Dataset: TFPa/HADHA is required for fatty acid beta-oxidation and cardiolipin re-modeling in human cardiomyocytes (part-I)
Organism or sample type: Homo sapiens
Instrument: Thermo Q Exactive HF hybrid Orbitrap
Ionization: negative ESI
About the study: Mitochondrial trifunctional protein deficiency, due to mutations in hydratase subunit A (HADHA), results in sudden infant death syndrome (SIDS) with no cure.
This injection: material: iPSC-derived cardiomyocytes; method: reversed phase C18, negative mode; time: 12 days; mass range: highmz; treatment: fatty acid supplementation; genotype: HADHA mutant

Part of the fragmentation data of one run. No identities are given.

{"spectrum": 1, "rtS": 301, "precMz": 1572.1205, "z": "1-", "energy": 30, "msms": [[78.9580, 286], [86.6981, 65], [128.7139, 67], [152.9944, 419], [281.2494, 337], [283.2644, 999], [304.2598, 281], [401.5327, 73], [419.2581, 311], [437.2694, 79], [701.5138, 458], [712.6971, 116], [788.5403, 455], [1148.6217, 74]]}

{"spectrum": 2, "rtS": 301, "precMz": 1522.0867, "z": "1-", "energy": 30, "msms": [[205.5195, 165], [255.2332, 262], [262.1714, 173], [281.2493, 209], [283.2658, 169], [303.2332, 999], [304.2525, 880], [397.6355, 171], [420.4379, 164], [738.5118, 179], [764.5221, 620], [971.3109, 160], [1154.5387, 167], [1174.0547, 160]]}

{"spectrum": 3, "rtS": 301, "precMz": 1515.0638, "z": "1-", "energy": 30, "msms": [[152.9937, 68], [269.2489, 999], [304.2521, 295], [335.1425, 68], [749.5413, 489]]}

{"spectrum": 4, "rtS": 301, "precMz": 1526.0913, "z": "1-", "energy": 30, "msms": [[76.0734, 184], [79.5010, 198], [100.6839, 193], [148.5047, 171], [218.4729, 175], [223.5391, 193], [269.2484, 805], [269.9555, 187], [281.2487, 377], [304.2400, 999], [478.9073, 191], [711.1235, 218], [749.5300, 344], [775.5491, 360]]}

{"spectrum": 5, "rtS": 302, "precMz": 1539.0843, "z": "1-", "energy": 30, "msms": [[72.3396, 159], [73.8493, 182], [79.5334, 181], [181.1929, 191], [271.9843, 188], [304.2466, 999], [701.5108, 225], [712.8149, 199], [1398.9089, 219]]}

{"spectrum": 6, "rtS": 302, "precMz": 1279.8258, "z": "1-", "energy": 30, "msms": [[87.0076, 604], [290.0881, 999], [304.2344, 678], [653.9666, 173], [774.6029, 193], [1175.3668, 178]]}

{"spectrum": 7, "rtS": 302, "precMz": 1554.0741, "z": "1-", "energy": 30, "msms": [[78.9578, 372], [106.3799, 74], [109.8991, 83], [140.9271, 79], [152.9953, 461], [153.2354, 91], [281.2484, 441], [283.2648, 999], [304.2493, 448], [419.2586, 148], [701.5149, 328], [788.5438, 322], [910.2264, 93], [1064.3932, 103]]}

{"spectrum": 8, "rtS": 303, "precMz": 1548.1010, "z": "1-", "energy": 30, "msms": [[78.9578, 57], [113.1824, 40], [116.2373, 44], [140.0111, 65], [259.2430, 60], [281.2485, 563], [303.2327, 999], [304.2642, 114], [462.7417, 35], [764.5273, 655], [965.8147, 40], [1519.7844, 51]]}

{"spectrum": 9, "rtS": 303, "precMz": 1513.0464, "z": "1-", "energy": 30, "msms": [[88.7661, 215], [92.8780, 220], [116.1267, 227], [125.2827, 236], [174.9162, 245], [185.0288, 203], [256.4255, 212], [281.2486, 446], [303.2324, 380], [304.2469, 999], [313.9615, 207], [554.7061, 234]]}

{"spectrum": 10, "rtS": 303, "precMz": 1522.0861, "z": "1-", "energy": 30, "msms": [[78.9578, 84], [83.3684, 53], [95.0134, 50], [116.3945, 53], [128.3172, 59], [253.7608, 54], [281.2491, 581], [303.2332, 999], [304.2423, 330], [319.8433, 64], [320.6221, 64], [713.1557, 75], [764.5276, 554], [821.6034, 62]]}

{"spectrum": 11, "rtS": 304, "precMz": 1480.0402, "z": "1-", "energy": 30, "msms": [[74.9202, 165], [255.2330, 365], [279.2327, 999], [281.2503, 342], [303.2318, 297], [304.2264, 334], [304.2652, 424], [383.0405, 156], [711.0448, 223], [714.5120, 196], [764.5190, 275], [848.2835, 168]]}

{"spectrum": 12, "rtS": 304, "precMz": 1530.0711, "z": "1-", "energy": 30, "msms": [[78.9579, 47], [84.9471, 32], [140.0102, 38], [259.2423, 65], [281.2483, 626], [303.2336, 999], [304.2581, 135], [327.2348, 43], [478.2954, 51], [711.0836, 36], [746.5092, 62], [764.3812, 35], [764.5254, 667], [891.2037, 34]]}

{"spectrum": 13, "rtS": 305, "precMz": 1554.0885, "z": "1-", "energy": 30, "msms": [[78.9577, 197], [90.2112, 99], [152.9953, 373], [281.2487, 181], [283.2643, 999], [304.2300, 354], [346.0092, 110], [494.4022, 133], [523.0421, 97], [540.4391, 99], [647.8535, 105], [701.5119, 479], [712.7213, 201], [788.5544, 376]]}

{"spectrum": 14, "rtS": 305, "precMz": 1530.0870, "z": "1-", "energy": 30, "msms": [[78.9575, 72], [213.6741, 84], [281.2480, 817], [283.1739, 64], [303.2332, 999], [304.2378, 258], [327.2324, 91], [451.6691, 67], [530.7384, 63], [638.6793, 62], [711.1282, 72], [746.5054, 130], [764.5245, 570], [1069.4022, 63]]}

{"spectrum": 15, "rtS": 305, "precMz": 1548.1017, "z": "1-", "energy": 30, "msms": [[70.4002, 71], [78.0108, 80], [78.0561, 75], [281.2482, 670], [303.2329, 999], [304.2215, 128], [304.2573, 379], [497.8390, 78], [535.9489, 85], [764.5220, 542], [868.5311, 87], [901.2192, 107], [1040.3054, 79], [1154.1881, 82]]}

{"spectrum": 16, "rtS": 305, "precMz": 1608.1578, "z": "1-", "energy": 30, "msms": [[78.3482, 175], [78.7798, 172], [96.4232, 204], [98.8373, 167], [129.3905, 185], [151.7061, 179], [163.0850, 167], [303.2332, 794], [304.2184, 304], [304.2616, 728], [305.2480, 999], [328.0824, 178], [765.6021, 174], [768.5585, 292]]}

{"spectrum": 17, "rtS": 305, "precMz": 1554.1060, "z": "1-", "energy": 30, "msms": [[152.9945, 350], [205.8264, 121], [281.2500, 225], [283.2652, 999], [304.2456, 501], [419.2598, 135], [701.5150, 231], [711.1212, 121], [788.5453, 218], [892.9767, 121], [1039.9187, 128], [1188.7057, 101], [1354.7505, 127], [1526.2183, 126]]}

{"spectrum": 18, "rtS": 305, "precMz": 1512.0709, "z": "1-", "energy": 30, "msms": [[74.6372, 160], [81.0898, 165], [95.7577, 157], [120.0502, 155], [136.9789, 197], [304.2524, 999], [327.2323, 283], [454.3353, 170], [661.3252, 195], [713.3317, 467], [746.5081, 400]]}

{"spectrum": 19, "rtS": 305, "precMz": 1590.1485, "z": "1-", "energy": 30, "msms": [[110.0347, 213], [122.0987, 213], [134.5352, 204], [138.0153, 222], [259.2839, 215], [297.1472, 235], [303.2340, 869], [304.2332, 999], [713.7644, 454], [750.5452, 318], [1425.7979, 268]]}

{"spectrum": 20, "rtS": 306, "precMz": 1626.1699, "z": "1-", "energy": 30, "msms": [[76.9761, 193], [113.8264, 190], [146.7759, 194], [255.2331, 352], [304.2582, 677], [305.2481, 999], [306.2511, 380], [711.2044, 238], [768.5570, 275], [769.5607, 333], [1220.7583, 210]]}

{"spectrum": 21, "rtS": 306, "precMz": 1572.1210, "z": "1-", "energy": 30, "msms": [[78.9577, 255], [152.5816, 146], [152.9949, 271], [281.2487, 507], [283.2628, 999], [303.2345, 139], [304.2458, 684], [340.9249, 133], [419.2597, 157], [655.5776, 147], [701.5096, 158], [713.2057, 151], [767.0753, 142], [788.5501, 413]]}

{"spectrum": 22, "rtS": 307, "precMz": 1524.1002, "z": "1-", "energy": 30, "msms": [[90.8323, 85], [92.5847, 85], [125.8542, 86], [241.2529, 103], [241.3672, 93], [279.2336, 999], [281.2490, 731], [304.2574, 425], [442.9299, 82], [706.1744, 96], [712.5820, 94], [740.5231, 355], [1091.8936, 97], [1441.4299, 85]]}

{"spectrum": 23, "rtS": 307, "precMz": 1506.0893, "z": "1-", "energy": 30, "msms": [[92.4621, 82], [99.2524, 72], [119.0510, 75], [138.0353, 83], [215.2674, 98], [263.9503, 80], [268.4429, 93], [279.2330, 999], [281.2471, 670], [304.2519, 414], [359.5996, 97], [711.0771, 139], [740.5239, 377]]}

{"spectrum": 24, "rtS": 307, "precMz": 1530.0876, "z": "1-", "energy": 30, "msms": [[76.4293, 214], [79.1375, 175], [79.4961, 188], [304.2388, 999], [339.6259, 180], [375.0085, 209], [840.4650, 202]]}

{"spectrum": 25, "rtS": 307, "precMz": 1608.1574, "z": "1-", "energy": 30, "msms": [[115.1393, 195], [116.7367, 149], [121.8974, 159], [126.7337, 152], [128.2356, 212], [303.2318, 286], [304.2413, 999], [305.2491, 279], [502.6410, 180], [518.5611, 165], [713.0002, 254], [768.5552, 331]]}

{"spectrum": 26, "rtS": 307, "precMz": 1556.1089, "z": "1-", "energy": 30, "msms": [[90.3348, 384], [102.1430, 442], [303.2307, 510], [304.2290, 999], [308.2009, 490], [596.1860, 479], [711.0760, 614], [1132.9225, 473]]}

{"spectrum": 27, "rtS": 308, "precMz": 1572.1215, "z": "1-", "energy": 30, "msms": [[78.9573, 209], [109.1445, 161], [152.9946, 234], [176.2629, 189], [281.2480, 276], [283.2643, 999], [304.2422, 864], [419.2515, 177], [701.5300, 212], [788.5428, 278]]}

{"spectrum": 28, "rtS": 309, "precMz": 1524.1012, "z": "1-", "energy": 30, "msms": [[72.2897, 79], [84.1071, 70], [87.9086, 82], [90.5518, 73], [193.8498, 90], [277.1230, 77], [279.2335, 999], [281.2487, 442], [316.4308, 74], [736.6049, 79], [740.5208, 352], [1506.2966, 77]]}

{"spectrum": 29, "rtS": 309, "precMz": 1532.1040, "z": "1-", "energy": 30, "msms": [[125.4078, 123], [155.2520, 124], [162.4334, 123], [223.2718, 119], [279.2322, 999], [281.2477, 570], [304.2554, 596], [508.3285, 126], [621.1954, 134], [678.3370, 119], [712.7658, 132], [740.5248, 454], [767.0374, 121], [1166.7542, 133]]}

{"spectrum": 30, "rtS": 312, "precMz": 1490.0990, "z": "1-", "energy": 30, "msms": [[78.9580, 89], [97.9788, 75], [259.2456, 103], [265.0266, 78], [303.2323, 999], [304.2495, 553], [436.2839, 123], [712.7670, 103], [722.5126, 850], [726.2002, 93], [822.4839, 110], [1160.1805, 111]]}

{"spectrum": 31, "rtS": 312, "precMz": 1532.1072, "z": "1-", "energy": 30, "msms": [[77.3793, 172], [80.3155, 162], [104.1295, 155], [146.5639, 154], [179.7249, 208], [252.8610, 164], [303.2331, 999], [304.2615, 777], [680.8109, 173], [712.0643, 320], [722.5143, 362], [928.6555, 189], [1325.4756, 199]]}

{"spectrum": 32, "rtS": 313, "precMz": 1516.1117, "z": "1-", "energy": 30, "msms": [[96.1615, 71], [110.0067, 66], [120.5348, 59], [198.0083, 71], [203.4027, 70], [270.7089, 75], [303.2327, 999], [304.2467, 456], [429.1493, 82], [436.2830, 124], [712.4027, 97], [722.5105, 713], [1038.4027, 85], [1234.4760, 78]]}

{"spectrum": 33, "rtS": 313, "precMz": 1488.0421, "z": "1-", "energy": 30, "msms": [[121.0712, 229], [303.2320, 999], [304.2280, 583], [329.2485, 559], [373.0931, 258], [399.1052, 259], [546.4103, 239], [712.1190, 325], [722.5088, 415], [764.5289, 266], [919.3655, 236], [1082.2446, 274], [1460.6597, 273]]}

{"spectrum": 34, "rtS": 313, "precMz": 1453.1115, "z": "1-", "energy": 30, "msms": [[80.0748, 30], [259.2419, 57], [303.2332, 999], [304.2453, 181], [436.2833, 73], [457.4840, 34], [601.0138, 36], [630.0669, 32], [712.5107, 36], [712.6315, 36], [722.5121, 666], [757.9648, 33]]}

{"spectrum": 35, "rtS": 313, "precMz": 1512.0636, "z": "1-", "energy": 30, "msms": [[88.2040, 240], [100.7629, 246], [114.1140, 264], [187.6290, 248], [264.2914, 294], [283.2634, 999], [304.2349, 762], [304.2719, 522], [314.6541, 263], [443.7251, 249], [497.0053, 276], [701.5117, 297], [894.4132, 297], [1094.0010, 255]]}

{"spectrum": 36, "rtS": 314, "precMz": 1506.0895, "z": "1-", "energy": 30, "msms": [[98.8606, 78], [297.1157, 81], [303.2339, 999], [304.2634, 283], [343.1809, 91], [436.2840, 126], [445.5578, 94], [448.6410, 92], [530.2311, 100], [670.0468, 93], [710.9568, 102], [722.5150, 816]]}

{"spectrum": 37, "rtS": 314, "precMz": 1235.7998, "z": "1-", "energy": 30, "msms": [[87.0075, 687], [149.0318, 120], [213.0737, 124], [290.0888, 999], [304.2596, 838], [421.9653, 122], [451.2369, 131], [714.4202, 259], [1235.7917, 900]]}

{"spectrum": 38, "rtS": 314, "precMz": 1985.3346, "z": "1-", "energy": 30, "msms": [[87.0076, 319], [98.3424, 149], [114.9614, 135], [178.1342, 134], [186.8500, 133], [290.0877, 999], [304.2475, 712], [377.5314, 145], [711.1241, 225], [1829.6132, 182]]}

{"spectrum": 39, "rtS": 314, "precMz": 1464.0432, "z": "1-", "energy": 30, "msms": [[81.0099, 222], [255.2320, 256], [303.2308, 491], [304.2318, 999], [342.9441, 227], [494.1269, 236], [711.0814, 261], [722.5134, 292], [786.8921, 271], [1168.7925, 270], [1225.0331, 246], [1357.6393, 290]]}

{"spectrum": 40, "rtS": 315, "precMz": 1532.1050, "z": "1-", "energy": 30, "msms": [[88.4582, 64], [303.2324, 999], [304.2342, 322], [321.0461, 72], [361.3273, 72], [436.2851, 101], [505.2142, 75], [722.5109, 709]]}

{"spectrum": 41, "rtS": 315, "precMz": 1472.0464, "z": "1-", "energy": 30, "msms": [[118.9382, 135], [128.8521, 129], [196.0544, 131], [303.2335, 999], [304.2318, 643], [329.2485, 204], [711.0584, 166], [749.5384, 243], [1165.5665, 155], [1199.0758, 160]]}

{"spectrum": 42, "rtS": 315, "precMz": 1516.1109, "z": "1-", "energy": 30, "msms": [[78.9578, 54], [115.4203, 33], [167.7141, 34], [195.6128, 36], [303.2329, 999], [304.2436, 228], [418.2756, 50], [432.1565, 45], [436.2823, 149], [722.5140, 574]]}

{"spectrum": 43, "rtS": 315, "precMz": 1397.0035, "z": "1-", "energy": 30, "msms": [[118.9680, 252], [152.9952, 374], [160.1116, 268], [171.8036, 259], [255.2327, 866], [281.2483, 327], [284.2383, 237], [303.2330, 999], [304.2564, 946], [391.2212, 252], [607.9731, 271], [673.4861, 235], [711.0084, 321], [1375.8937, 258]]}

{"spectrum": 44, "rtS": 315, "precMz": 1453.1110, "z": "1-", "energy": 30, "msms": [[78.9579, 70], [140.0107, 47], [196.0373, 44], [239.2383, 31], [259.2434, 80], [303.2329, 999], [418.2740, 66], [436.2828, 179], [722.5139, 656]]}

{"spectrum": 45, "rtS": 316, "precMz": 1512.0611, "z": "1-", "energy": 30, "msms": [[71.9337, 173], [92.7773, 195], [132.7963, 190], [252.2751, 181], [283.2633, 352], [304.2497, 999], [350.2340, 230], [711.0621, 250], [712.0297, 246]]}

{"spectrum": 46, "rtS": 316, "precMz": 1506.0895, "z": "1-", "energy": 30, "msms": [[107.2137, 61], [118.6957, 53], [227.7945, 53], [234.6398, 51], [259.2435, 97], [303.2333, 999], [304.2557, 292], [380.5437, 49], [436.2862, 183], [712.3900, 67], [722.5138, 644], [805.9348, 53], [1172.1509, 57], [1297.5513, 71]]}

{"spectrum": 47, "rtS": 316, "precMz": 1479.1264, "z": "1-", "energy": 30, "msms": [[78.8990, 92], [158.0461, 102], [164.1726, 99], [303.2335, 920], [304.2203, 147], [304.2577, 463], [329.2491, 670], [411.8303, 105], [748.5289, 999]]}

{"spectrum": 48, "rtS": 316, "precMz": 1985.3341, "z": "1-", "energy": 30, "msms": [[87.0075, 418], [105.5204, 208], [156.9508, 196], [290.0889, 999], [304.2599, 877], [342.4872, 180], [485.6138, 214], [663.0591, 211], [668.2345, 277], [712.5359, 292], [1262.8052, 354]]}

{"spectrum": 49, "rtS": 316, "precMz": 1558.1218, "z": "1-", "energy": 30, "msms": [[110.9934, 166], [146.7605, 159], [156.6536, 198], [224.4743, 165], [272.4683, 245], [303.2332, 794], [304.2439, 999], [329.2477, 271], [748.5319, 313], [749.5334, 403], [762.4559, 197]]}

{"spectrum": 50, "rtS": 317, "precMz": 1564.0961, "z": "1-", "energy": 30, "msms": [[80.5563, 157], [83.6434, 164], [86.9631, 174], [90.8057, 163], [162.4097, 174], [221.6305, 154], [283.2633, 348], [304.2479, 999], [378.3044, 169], [454.9311, 173], [713.3498, 169], [713.4777, 231], [773.6483, 160]]}

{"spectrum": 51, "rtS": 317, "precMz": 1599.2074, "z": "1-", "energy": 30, "msms": [[78.9577, 273], [133.2622, 168], [168.0425, 260], [173.1035, 188], [217.9907, 192], [304.2264, 446], [304.2661, 433], [525.0461, 210], [640.5642, 207], [715.5745, 999], [716.5790, 888], [750.1814, 190], [1357.7505, 230]]}

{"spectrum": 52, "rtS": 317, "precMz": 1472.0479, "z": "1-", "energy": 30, "msms": [[78.9579, 51], [140.0112, 30], [196.0375, 43], [259.2447, 74], [303.2330, 999], [304.2544, 42], [329.2488, 126], [418.2719, 33], [436.2824, 132], [462.2986, 63], [722.5135, 359], [748.5288, 381]]}

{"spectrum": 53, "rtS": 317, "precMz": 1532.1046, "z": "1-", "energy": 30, "msms": [[78.9575, 35], [259.2426, 55], [303.2330, 999], [304.2295, 84], [304.2696, 53], [329.2506, 31], [436.2846, 94], [473.6837, 31], [712.1331, 32], [722.3958, 31], [722.5161, 547], [748.5216, 103]]}

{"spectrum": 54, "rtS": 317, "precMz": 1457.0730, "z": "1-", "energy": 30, "msms": [[71.0219, 50], [71.0508, 54], [76.9819, 55], [78.9578, 69], [174.9944, 61], [303.2324, 999], [304.2362, 582], [354.3499, 53], [396.1081, 73], [436.2837, 89], [711.1055, 88], [722.5131, 487], [723.5155, 423]]}

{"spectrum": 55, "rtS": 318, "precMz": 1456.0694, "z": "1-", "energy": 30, "msms": [[78.9575, 97], [140.0110, 43], [259.2420, 52], [303.2329, 999], [304.2299, 76], [304.2678, 51], [418.2714, 49], [436.2837, 200], [712.2686, 37], [722.5125, 514]]}

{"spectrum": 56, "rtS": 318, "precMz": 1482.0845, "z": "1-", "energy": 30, "msms": [[78.9575, 86], [140.0102, 30], [196.0377, 37], [259.2445, 86], [303.2327, 999], [304.2541, 100], [329.2484, 146], [444.2853, 39], [462.2957, 156], [748.5300, 716]]}

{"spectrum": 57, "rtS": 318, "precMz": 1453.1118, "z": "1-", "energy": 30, "msms": [[141.8249, 64], [303.2332, 999], [304.2589, 306], [436.2825, 64], [712.6327, 99], [722.5210, 623], [739.5967, 66], [931.2113, 68], [935.6895, 69]]}

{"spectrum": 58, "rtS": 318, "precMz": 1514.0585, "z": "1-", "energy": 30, "msms": [[79.9371, 457], [116.5120, 503], [211.8029, 610], [303.2319, 584], [304.2302, 999], [304.2642, 663], [329.2520, 622], [362.5168, 484], [664.2686, 542], [711.0529, 640], [1079.8076, 680], [1145.1472, 516]]}

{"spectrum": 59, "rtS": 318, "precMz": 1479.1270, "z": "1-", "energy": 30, "msms": [[101.8657, 63], [164.8356, 67], [235.1429, 67], [261.8397, 72], [303.2328, 999], [304.2377, 332], [329.2502, 110], [462.3015, 125], [730.4034, 65], [748.5283, 903]]}

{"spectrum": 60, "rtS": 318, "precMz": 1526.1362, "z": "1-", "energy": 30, "msms": [[255.2327, 999], [304.2409, 127], [713.4626, 46], [718.5435, 397]]}

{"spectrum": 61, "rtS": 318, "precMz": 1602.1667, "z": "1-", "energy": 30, "msms": [[70.0367, 121], [82.2874, 112], [107.3262, 102], [255.2327, 999], [294.1318, 116], [304.2401, 707], [322.9660, 109], [331.2625, 489], [542.1443, 111], [713.3359, 183], [718.5321, 210], [919.8997, 119]]}

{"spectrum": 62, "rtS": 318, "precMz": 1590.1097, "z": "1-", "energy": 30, "msms": [[72.5114, 253], [88.7920, 218], [166.7152, 230], [304.2337, 999], [304.2688, 315], [414.2766, 262], [480.7490, 271], [606.9174, 242], [670.8865, 240], [711.0858, 327], [1218.5255, 253]]}

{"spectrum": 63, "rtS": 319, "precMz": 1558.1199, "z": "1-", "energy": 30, "msms": [[90.1938, 69], [91.8893, 66], [115.7005, 66], [143.6381, 77], [187.9117, 76], [303.2324, 999], [304.2247, 234], [304.2646, 185], [713.2259, 164], [748.5324, 457], [874.7833, 74]]}

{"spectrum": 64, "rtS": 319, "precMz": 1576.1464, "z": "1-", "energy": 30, "msms": [[76.7134, 235], [236.9419, 219], [255.2325, 992], [283.2648, 438], [304.2328, 999], [304.2683, 289], [305.2516, 448], [377.3334, 236], [455.0141, 248], [710.9946, 307], [1399.9950, 312]]}

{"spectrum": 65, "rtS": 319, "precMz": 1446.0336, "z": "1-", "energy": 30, "msms": [[264.2200, 294], [304.2617, 999], [373.9648, 201], [712.7778, 220]]}

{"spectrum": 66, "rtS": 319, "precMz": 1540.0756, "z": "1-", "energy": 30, "msms": [[78.2621, 257], [78.7193, 243], [79.2443, 251], [124.3712, 216], [154.7377, 232], [165.2650, 225], [165.8109, 215], [202.5462, 220], [202.7483, 240], [272.9549, 265], [303.2351, 285], [304.2509, 999], [635.9144, 228], [711.0557, 278]]}

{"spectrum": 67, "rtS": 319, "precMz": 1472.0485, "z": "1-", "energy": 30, "msms": [[78.9243, 43], [152.0093, 40], [177.1171, 37], [259.2427, 61], [303.2330, 999], [304.2539, 232], [355.4046, 40], [436.2820, 40], [462.2979, 57], [712.6043, 70], [722.5159, 389], [748.5256, 377], [1261.3772, 42]]}

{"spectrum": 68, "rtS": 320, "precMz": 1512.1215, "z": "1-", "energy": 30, "msms": [[72.3889, 44], [73.2910, 45], [80.6018, 48], [105.6838, 53], [155.9965, 44], [186.4611, 46], [241.9540, 51], [255.2332, 999], [304.2238, 90], [304.2646, 101], [718.5381, 348], [1122.6873, 52], [1308.1917, 49]]}

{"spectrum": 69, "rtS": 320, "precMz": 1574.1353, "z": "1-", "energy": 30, "msms": [[78.9577, 207], [95.6200, 114], [97.8945, 113], [152.9944, 434], [180.2092, 115], [283.2647, 999], [304.2455, 526], [333.2795, 212], [419.2556, 252], [578.4022, 138], [711.1088, 170], [753.5439, 564], [840.5733, 218]]}

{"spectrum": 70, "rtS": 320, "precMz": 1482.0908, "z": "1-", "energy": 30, "msms": [[78.9577, 40], [259.2436, 70], [303.2329, 999], [444.2891, 61], [462.2993, 158], [748.5295, 757]]}

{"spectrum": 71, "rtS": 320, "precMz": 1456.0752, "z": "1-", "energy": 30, "msms": [[146.9583, 97], [151.8848, 102], [299.0292, 92], [303.2318, 999], [304.2459, 496], [436.2891, 144], [493.2335, 129], [644.4877, 87], [712.6225, 104], [722.5123, 482], [898.9387, 96], [1194.9121, 106]]}

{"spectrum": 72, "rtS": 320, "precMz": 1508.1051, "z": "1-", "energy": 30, "msms": [[72.9662, 157], [76.2934, 152], [82.1460, 143], [206.3274, 157], [263.4392, 164], [303.2328, 999], [304.2318, 771], [329.2478, 605], [366.5262, 182], [711.1292, 257], [748.5304, 309], [774.5409, 337]]}

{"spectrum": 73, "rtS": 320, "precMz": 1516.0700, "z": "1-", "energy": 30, "msms": [[89.8197, 215], [136.8297, 265], [179.8928, 217], [258.5210, 252], [266.7590, 223], [303.2349, 865], [304.2364, 999], [304.2724, 445], [305.2480, 490], [346.8489, 235], [404.1768, 240], [712.9863, 376], [1007.6342, 285]]}

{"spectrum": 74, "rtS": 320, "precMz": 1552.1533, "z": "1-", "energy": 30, "msms": [[85.0009, 76], [255.2330, 999], [261.2032, 98], [281.2486, 297], [295.8048, 99], [303.4555, 87], [304.2520, 375], [711.1653, 143], [744.5580, 102], [745.5603, 122], [774.2970, 100], [886.6502, 78], [985.3655, 78], [1441.7805, 88]]}

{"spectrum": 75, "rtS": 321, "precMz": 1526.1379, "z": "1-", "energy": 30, "msms": [[255.2328, 999], [718.5402, 370]]}

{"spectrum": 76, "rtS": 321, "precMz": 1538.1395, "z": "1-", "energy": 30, "msms": [[70.6431, 100], [127.4633, 116], [150.7789, 96], [255.2328, 999], [281.2488, 393], [304.2259, 360], [304.2673, 225], [597.2765, 102], [606.5478, 94], [627.9464, 102], [670.8499, 103], [713.1547, 152], [718.5439, 234], [744.5615, 393]]}

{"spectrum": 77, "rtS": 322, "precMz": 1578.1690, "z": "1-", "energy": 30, "msms": [[106.9431, 47], [111.6888, 43], [157.0704, 43], [162.8971, 44], [255.2060, 48], [255.2337, 814], [256.2361, 167], [256.6366, 49], [281.2489, 999], [282.2531, 220], [304.2363, 200], [678.6041, 43], [744.5579, 386], [745.5616, 328]]}

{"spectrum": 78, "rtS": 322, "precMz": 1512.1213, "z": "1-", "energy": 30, "msms": [[80.5571, 127], [100.0203, 137], [112.0074, 151], [119.7891, 159], [255.2332, 999], [286.3129, 139], [304.2188, 170], [304.2546, 663], [365.2368, 147], [388.1215, 134], [712.3105, 259], [718.5368, 607], [950.1443, 137]]}

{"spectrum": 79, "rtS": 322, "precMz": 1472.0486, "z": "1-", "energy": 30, "msms": [[83.0487, 175], [90.0049, 195], [303.2324, 882], [304.2418, 999], [323.8603, 180], [446.3852, 217]]}

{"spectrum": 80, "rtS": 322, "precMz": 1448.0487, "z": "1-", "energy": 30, "msms": [[126.1428, 145], [166.9846, 156], [253.9796, 150], [279.2328, 667], [303.2324, 583], [304.2388, 999], [436.4763, 151], [713.7253, 232], [748.5231, 218]]}

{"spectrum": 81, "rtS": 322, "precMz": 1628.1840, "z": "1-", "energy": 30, "msms": [[83.0047, 216], [101.9209, 192], [113.9629, 228], [192.0660, 201], [192.6273, 208], [235.1587, 225], [251.3266, 230], [304.2455, 999], [711.1326, 396], [923.1602, 237], [997.9052, 234]]}

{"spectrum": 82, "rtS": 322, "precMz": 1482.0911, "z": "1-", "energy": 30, "msms": [[113.0832, 69], [259.2418, 101], [303.2334, 999], [304.2295, 175], [304.2703, 133], [712.5914, 116], [722.5108, 262], [748.5277, 387]]}

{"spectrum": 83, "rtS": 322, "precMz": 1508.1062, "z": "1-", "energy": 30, "msms": [[171.2222, 34], [196.0378, 35], [259.2439, 37], [303.1981, 35], [303.2329, 999], [304.2570, 150], [462.2999, 198], [713.0543, 48], [748.5275, 686], [917.8163, 33], [1171.7451, 37], [1273.0938, 34]]}

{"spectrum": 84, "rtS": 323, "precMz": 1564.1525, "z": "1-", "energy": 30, "msms": [[96.8430, 52], [170.7032, 49], [255.2331, 749], [281.2485, 999], [304.2290, 75], [304.2611, 86], [326.2762, 47], [340.4777, 52], [404.4041, 50], [622.7874, 53], [711.1575, 91], [744.5547, 678], [1049.8425, 62]]}

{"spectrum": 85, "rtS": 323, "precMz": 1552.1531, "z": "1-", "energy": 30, "msms": [[255.2329, 999], [281.2485, 412], [304.2415, 72], [718.5389, 226], [744.5559, 213]]}

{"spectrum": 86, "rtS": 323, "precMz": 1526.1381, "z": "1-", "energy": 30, "msms": [[92.5369, 138], [102.1324, 143], [120.0123, 176], [131.1964, 154], [138.4119, 136], [183.8426, 146], [255.2326, 999], [304.2329, 694], [304.2722, 305], [305.2484, 337], [330.2917, 150], [331.2650, 242], [414.7826, 163], [766.5429, 290]]}

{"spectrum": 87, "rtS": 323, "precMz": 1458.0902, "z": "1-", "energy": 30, "msms": [[75.0821, 65], [247.9687, 55], [253.2160, 72], [279.2328, 999], [304.2311, 211], [491.3648, 62], [625.1884, 68], [698.5132, 532], [711.1356, 108], [971.3126, 70], [1330.3619, 77]]}

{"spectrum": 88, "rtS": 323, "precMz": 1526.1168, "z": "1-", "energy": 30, "msms": [[90.7059, 140], [103.0226, 126], [128.5982, 133], [229.3895, 130], [248.2377, 136], [255.2324, 766], [304.2302, 291], [313.5002, 149], [331.2639, 999], [711.1049, 188], [766.5362, 858], [1308.6293, 142], [1417.5718, 134], [1458.6938, 144]]}

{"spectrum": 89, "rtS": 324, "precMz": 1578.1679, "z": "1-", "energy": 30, "msms": [[78.9579, 32], [255.2330, 584], [281.2485, 999], [304.2342, 36], [480.3080, 40], [744.5562, 775]]}

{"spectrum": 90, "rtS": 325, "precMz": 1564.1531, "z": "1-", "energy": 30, "msms": [[255.2055, 32], [255.2335, 522], [281.2157, 48], [281.2487, 999], [304.2231, 50], [304.2645, 78], [712.5417, 32], [744.5577, 675]]}

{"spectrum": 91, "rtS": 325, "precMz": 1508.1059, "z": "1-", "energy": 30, "msms": [[74.3219, 67], [123.2631, 83], [169.8733, 67], [192.3895, 69], [210.8199, 68], [303.2327, 999], [304.2521, 406], [332.3036, 79], [462.3000, 276], [712.3797, 113], [748.5241, 586]]}
